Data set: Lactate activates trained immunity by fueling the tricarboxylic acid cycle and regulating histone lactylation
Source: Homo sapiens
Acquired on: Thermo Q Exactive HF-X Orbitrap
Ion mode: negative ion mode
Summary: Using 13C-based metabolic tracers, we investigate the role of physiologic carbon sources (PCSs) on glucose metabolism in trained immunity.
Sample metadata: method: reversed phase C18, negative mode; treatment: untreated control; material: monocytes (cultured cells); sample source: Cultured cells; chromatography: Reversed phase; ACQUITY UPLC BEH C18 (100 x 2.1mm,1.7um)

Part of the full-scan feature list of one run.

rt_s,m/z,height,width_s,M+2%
564,840.5243,1.4e4,24,-
564,816.5378,1.4e4,26,35
564,806.5393,1.3e4,24,-
564,884.5256,1.2e4,15,-
564,993.8060,9.3e3,4,-
564,899.5120,9.1e3,26,-
564,873.5189,8.9e3,20,-
564,732.5562,8.8e3,23,-
564,713.5240,7.5e3,12,-
564,1019.5218,6.8e3,13,-
564,930.5551,6.7e3,15,-
564,988.7999,4.8e3,19,-
564,721.5786,4.4e3,16,-
564,864.4738,4.0e3,16,-
564,878.5303,3.8e3,15,-
564,953.5179,3.7e3,10,-
564,974.5701,3.3e3,11,-
564,868.5778,3.1e3,24,-
564,751.5845,3.0e3,5,-
564,922.5454,2.9e3,13,-
565,829.5747,2.1e4,25,-
565,860.5882,1.9e4,44,-
565,774.5417,1.4e4,38,-
565,918.5544,5.5e3,24,-
565,692.5799,5.4e3,14,-
565,747.6054,5.1e3,17,-
565,703.5044,4.8e3,11,-
565,685.5161,4.6e3,21,-
565,990.5732,3.8e3,15,-
565,811.5748,3.7e3,28,-
565,830.4982,2.8e3,18,-
565,740.5430,2.8e3,13,-
565,764.5849,2.8e3,10,-
565,762.5349,2.8e3,9,-
565,765.5646,2.2e3,4,-
566,942.7755,3.1e4,2,-
566,719.5006,3.1e4,4,-
566,845.2404,1.2e4,3,-
566,704.2718,9.6e3,9,-
566,955.7896,9.5e3,3,-
